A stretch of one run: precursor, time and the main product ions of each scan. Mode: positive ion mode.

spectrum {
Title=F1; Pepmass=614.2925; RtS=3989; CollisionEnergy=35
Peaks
picco 253.282: 18
picco 533.115: 26
picco 544.854: 20
picco 556.730: 19
picco 559.511: 20
picco 567.976: 81
picco 595.518: 100
picco 596.450: 89
picco 605.614: 26
picco 609.827: 16
}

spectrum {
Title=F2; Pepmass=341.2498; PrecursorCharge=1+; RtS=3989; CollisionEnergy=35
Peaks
picco 307.362: 3
picco 325.213: 100
}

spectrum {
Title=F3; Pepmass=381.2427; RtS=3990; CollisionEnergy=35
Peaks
picco 303.189: 3
picco 311.739: 2
picco 320.666: 3
picco 335.120: 9
picco 339.906: 6
picco 344.123: 3
picco 345.354: 5
picco 353.365: 2
picco 363.302: 100
picco 364.386: 2
}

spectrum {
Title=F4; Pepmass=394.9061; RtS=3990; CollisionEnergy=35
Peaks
picco 197.131: 2
picco 307.316: 3
picco 335.209: 3
picco 337.299: 5
picco 352.750: 3
picco 376.460: 21
picco 377.316: 100
}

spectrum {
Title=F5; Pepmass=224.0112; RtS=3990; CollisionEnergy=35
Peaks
picco 182.986: 100
picco 200.932: 4
picco 205.078: 5
picco 206.121: 5
picco 207.060: 21
picco 208.012: 26
picco 208.966: 2
}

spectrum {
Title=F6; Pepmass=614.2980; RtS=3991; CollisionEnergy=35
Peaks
picco 216.963: 22
picco 277.159: 18
picco 533.335: 26
picco 537.239: 19
picco 568.108: 17
picco 570.192: 25
picco 595.608: 36
picco 596.725: 100
picco 599.669: 22
picco 605.129: 22
}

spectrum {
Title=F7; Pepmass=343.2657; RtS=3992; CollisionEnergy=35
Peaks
picco 307.288: 3
picco 314.354: 4
picco 325.280: 100
}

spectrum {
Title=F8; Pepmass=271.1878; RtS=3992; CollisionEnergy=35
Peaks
picco 129.169: 3
picco 132.988: 4
picco 146.999: 3
picco 157.161: 3
picco 171.031: 4
picco 193.047: 4
picco 211.106: 3
picco 229.260: 4
picco 229.926: 5
picco 253.166: 100
}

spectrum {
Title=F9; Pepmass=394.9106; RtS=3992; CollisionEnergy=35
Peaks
picco 239.023: 3
picco 269.298: 4
picco 307.318: 7
picco 321.375: 2
picco 335.272: 7
picco 337.367: 5
picco 341.257: 3
picco 359.442: 3
picco 376.453: 32
picco 377.360: 100
}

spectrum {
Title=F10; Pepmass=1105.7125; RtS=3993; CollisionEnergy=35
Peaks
picco 703.516: 100
picco 890.271: 17
picco 1087.010: 74
}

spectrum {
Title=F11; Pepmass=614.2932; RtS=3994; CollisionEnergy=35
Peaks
picco 283.336: 25
picco 426.040: 44
picco 533.358: 59
picco 554.746: 23
picco 568.118: 26
picco 568.809: 33
picco 572.730: 24
picco 593.418: 33
picco 595.429: 43
picco 596.320: 100
}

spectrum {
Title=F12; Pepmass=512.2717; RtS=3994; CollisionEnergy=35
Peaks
picco 294.325: 21
picco 340.203: 18
picco 358.318: 16
picco 449.257: 34
picco 452.521: 17
picco 474.166: 20
picco 491.905: 33
picco 493.709: 100
picco 494.455: 73
picco 503.912: 68
}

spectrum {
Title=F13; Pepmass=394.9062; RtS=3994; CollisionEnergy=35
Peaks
picco 235.116: 3
picco 267.105: 3
picco 295.223: 2
picco 301.361: 3
picco 335.226: 5
picco 348.158: 2
picco 353.296: 6
picco 358.353: 5
picco 376.299: 18
picco 377.354: 100
}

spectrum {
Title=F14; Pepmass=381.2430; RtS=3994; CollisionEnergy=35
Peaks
picco 210.919: 3
picco 283.250: 2
picco 293.044: 2
picco 321.221: 5
picco 323.353: 5
picco 335.175: 6
picco 340.179: 6
picco 341.098: 4
picco 363.317: 100
picco 364.123: 3
}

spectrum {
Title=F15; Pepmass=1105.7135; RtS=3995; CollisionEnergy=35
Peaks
picco 699.818: 24
picco 1016.689: 100
picco 1024.737: 85
picco 1029.392: 19
picco 1059.256: 65
picco 1068.864: 28
picco 1069.981: 56
picco 1087.301: 81
picco 1103.741: 65
}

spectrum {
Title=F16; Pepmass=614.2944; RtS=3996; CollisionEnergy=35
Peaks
picco 335.296: 65
picco 344.941: 37
picco 533.576: 56
picco 568.103: 39
picco 578.369: 42
picco 582.561: 31
picco 591.056: 34
picco 592.537: 63
picco 595.747: 90
picco 596.436: 100
}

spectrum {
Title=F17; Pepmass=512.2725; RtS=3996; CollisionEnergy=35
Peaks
picco 284.152: 35
picco 380.940: 34
picco 425.750: 31
picco 427.172: 45
picco 433.500: 32
picco 456.350: 57
picco 467.449: 36
picco 470.976: 45
picco 493.854: 89
picco 494.771: 100
}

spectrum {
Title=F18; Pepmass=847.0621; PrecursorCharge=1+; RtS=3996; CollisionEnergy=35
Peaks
picco 500.162: 10
picco 774.468: 16
picco 782.064: 17
picco 784.107: 40
picco 785.648: 26
picco 786.711: 35
picco 801.961: 62
picco 828.933: 100
}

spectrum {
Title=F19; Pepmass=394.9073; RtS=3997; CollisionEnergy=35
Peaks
picco 307.265: 4
picco 335.166: 6
picco 337.270: 4
picco 348.670: 4
picco 377.304: 100
picco 385.677: 3
}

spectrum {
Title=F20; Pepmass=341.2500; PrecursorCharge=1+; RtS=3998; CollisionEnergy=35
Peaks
picco 109.048: 2
picco 163.096: 3
picco 247.218: 4
picco 248.235: 5
picco 300.337: 3
picco 301.036: 9
picco 306.321: 4
picco 323.242: 44
picco 324.273: 100
picco 325.146: 4
}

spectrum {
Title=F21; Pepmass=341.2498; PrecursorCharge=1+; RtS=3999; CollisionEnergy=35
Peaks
picco 121.084: 2
picco 135.085: 3
picco 149.036: 2
picco 247.208: 5
picco 305.243: 3
picco 323.257: 100
}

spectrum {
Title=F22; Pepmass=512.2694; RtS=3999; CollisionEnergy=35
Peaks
picco 228.232: 11
picco 393.386: 17
picco 454.543: 11
picco 466.250: 23
picco 470.710: 19
picco 471.379: 15
picco 489.039: 19
picco 494.257: 100
picco 495.447: 21
picco 502.759: 14
}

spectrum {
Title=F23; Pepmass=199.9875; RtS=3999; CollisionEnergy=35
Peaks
picco 83.982: 3
picco 96.879: 3
picco 111.064: 2
picco 122.097: 4
picco 158.925: 100
picco 181.175: 2
}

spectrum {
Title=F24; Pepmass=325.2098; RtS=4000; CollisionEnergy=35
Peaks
picco 212.115: 3
picco 268.194: 80
picco 269.153: 100
picco 307.265: 16
}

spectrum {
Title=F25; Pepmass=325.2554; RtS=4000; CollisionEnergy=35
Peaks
picco 213.194: 3
picco 247.294: 4
picco 267.061: 3
picco 268.193: 25
picco 269.245: 100
picco 307.252: 16
}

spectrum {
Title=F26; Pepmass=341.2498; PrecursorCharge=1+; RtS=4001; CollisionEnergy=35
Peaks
picco 121.129: 3
picco 135.084: 4
picco 149.075: 2
picco 245.261: 3
picco 299.283: 2
picco 305.318: 3
picco 323.260: 100
}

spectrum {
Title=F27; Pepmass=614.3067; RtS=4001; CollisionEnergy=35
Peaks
picco 356.337: 21
picco 456.852: 70
picco 533.604: 20
picco 561.402: 32
picco 568.087: 23
picco 572.646: 21
picco 576.385: 22
picco 591.276: 23
picco 595.323: 69
picco 596.184: 100
}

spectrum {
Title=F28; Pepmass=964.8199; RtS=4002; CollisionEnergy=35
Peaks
picco 694.621: 65
picco 865.495: 18
picco 891.234: 86
picco 894.058: 100
picco 932.173: 56
picco 937.294: 43
picco 945.655: 40
picco 946.414: 59
picco 947.153: 29
picco 956.691: 50
}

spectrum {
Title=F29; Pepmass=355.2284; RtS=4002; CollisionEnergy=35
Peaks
picco 267.103: 3
picco 297.191: 2
picco 309.234: 2
picco 313.789: 34
picco 319.307: 9
picco 326.383: 8
picco 327.353: 6
picco 331.152: 6
picco 331.932: 6
picco 337.357: 100
}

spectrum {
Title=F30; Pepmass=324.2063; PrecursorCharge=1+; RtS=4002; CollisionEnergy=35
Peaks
picco 212.128: 3
picco 213.199: 2
picco 247.222: 4
picco 267.096: 3
picco 268.168: 100
picco 269.158: 92
picco 307.186: 19
}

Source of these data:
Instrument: LTQ-FT (Thermo Fisher Scientific)
Sample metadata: a blank or control run
Data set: LC-MS analysis of parsley
Accession: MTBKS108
